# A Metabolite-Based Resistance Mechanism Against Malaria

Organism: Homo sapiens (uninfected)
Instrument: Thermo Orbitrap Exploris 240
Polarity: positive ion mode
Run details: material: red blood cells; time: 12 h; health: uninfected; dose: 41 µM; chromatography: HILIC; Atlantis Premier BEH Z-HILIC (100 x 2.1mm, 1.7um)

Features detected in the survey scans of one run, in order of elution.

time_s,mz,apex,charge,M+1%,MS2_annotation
314,204.1177,8.7e5,-,-,
317,144.1017,4.2e6,-,-,
317,74.0963,1.0e6,-,-,
318,172.1330,1.3e6,-,-,C9H18NO2+
319,204.1178,7.4e5,-,-,
325,292.1323,1.2e6,1,12,
326,132.1018,2.3e7,-,-,
327,145.1052,4.5e6,-,-,
327,74.0963,8.3e5,-,-,
328,86.0963,4.0e6,-,-,C5H12N+
330,132.1018,3.1e7,-,-,
331,144.1017,7.6e7,-,-,
334,202.1548,1.7e6,-,-,C9H20N3O2+
334,221.0918,1.8e6,1,12,
336,132.1018,4.1e7,1,7,C6H14NO2+
336,86.0963,6.0e6,-,-,C5H12N+
336,139.1189,4.8e6,-,-,
338,287.1962,3.3e6,-,-,
338,144.1040,2.9e6,-,-,
338,144.0981,9.9e5,1,5,
338,132.1036,8.7e5,-,-,C6H14NO2+
339,188.1391,8.1e5,-,-,
340,144.1017,1.2e8,1,7,
340,265.1115,4.2e6,1,12,Thiamine; C12H17N4OS [M]+
340,74.0963,8.0e5,-,-,
341,133.1053,1.4e6,-,-,
342,182.0575,1.7e6,1,9,
343,188.1391,1.0e6,1,8,
344,118.0861,4.7e6,-,-,
344,202.1548,2.0e6,1,9,C9H20N3O2+
345,188.0704,7.8e5,-,-,
346,144.1017,1.0e8,-,-,
347,118.0861,2.8e7,1,5,
347,176.1279,8.9e6,1,9,C8H18NO3+
350,118.0862,5.2e7,-,-,
352,205.0969,3.1e6,1,12,Tryptophan; C11H12N2O2 [M+H]+
352,188.0704,1.8e6,1,12,
354,186.1122,1.3e6,-,-,C9H16NO3+
356,118.0831,8.7e5,-,-,
357,303.1911,1.2e6,1,16,C14H27N2O5+
357,156.0419,1.0e6,-,-,
358,176.1391,2.5e6,1,8,
358,74.0963,1.4e6,-,-,
359,118.0861,1.1e8,-,-,
359,230.1577,7.8e5,-,-,
362,235.1649,4.8e6,1,11,
362,74.0963,1.5e6,-,-,
363,118.0861,1.3e8,1,5,
363,179.0045,1.8e6,-,-,
363,162.1235,1.1e6,1,7,
364,184.1329,3.0e6,1,10,C10H18NO2+
365,118.0892,1.2e6,-,-,
366,162.1235,1.2e6,1,7,C6H16N3O2+
367,119.0893,6.2e6,1,2,
367,132.1017,1.0e6,-,-,C6H14NO2+
369,74.0963,1.9e6,-,-,
370,179.0045,4.2e6,1,5,
371,188.1279,2.8e7,1,0,C9H18NO3+
371,189.1312,2.7e6,1,5,
371,119.0896,1.7e6,-,-,
372,74.0963,2.3e6,-,-,
373,111.0915,8.9e5,-,-,C6H11N2+
374,176.1279,1.5e7,-,-,C8H18NO3+
375,150.0581,4.8e6,1,6,Methionine; C5H11NO2S [M+H]+
375,248.1489,3.1e6,1,11,CAR 4:0;O; C11H21NO5 [M+H]+
375,156.0719,1.8e6,-,-,
376,146.1174,4.2e6,-,-,C7H16NO2+
377,176.1279,1.8e7,1,9,C8H18NO3+
378,150.1122,7.2e5,1,5,
379,74.0963,2.6e6,-,-,
381,74.0963,3.1e6,-,-,
381,111.0915,1.1e6,-,-,C6H11N2+
382,138.0548,1.9e6,1,7,C7H8NO2+
383,146.1174,4.3e7,1,0,C7H16NO2+
383,147.1206,3.2e6,1,3,
385,111.0915,1.1e6,-,-,C6H11N2+
386,189.1312,1.2e6,-,-,
388,223.0307,8.0e5,1,9,
391,74.0963,4.3e6,1,4,
392,111.0915,1.3e6,-,-,C6H11N2+
392,132.1017,6.9e5,-,-,C6H14NO2+
394,186.1122,7.1e5,1,12,C9H16NO3+
397,146.0923,6.8e5,1,5,C5H12N3O2+
401,242.1577,1.8e6,1,4,
403,176.1279,1.1e7,1,0,C8H18NO3+
403,74.0963,5.0e6,1,5,
403,118.0861,2.3e6,-,-,
403,111.0915,1.3e6,-,-,C6H11N2+
403,177.1312,1.0e6,1,3,
404,241.1544,1.4e7,-,-,C12H21N2O3+
407,123.1028,1.1e6,-,-,
409,118.0861,7.5e6,-,-,
410,72.0807,2.0e6,-,-,
410,272.1061,1.4e6,1,11,C11H18N3O3S+
412,118.0861,1.0e7,-,-,
413,123.1028,2.4e6,-,-,
415,123.1029,2.3e6,-,-,
416,244.1111,8.0e5,1,11,
417,118.0861,1.0e7,1,0,
418,160.0966,2.0e7,1,0,C7H14NO3+
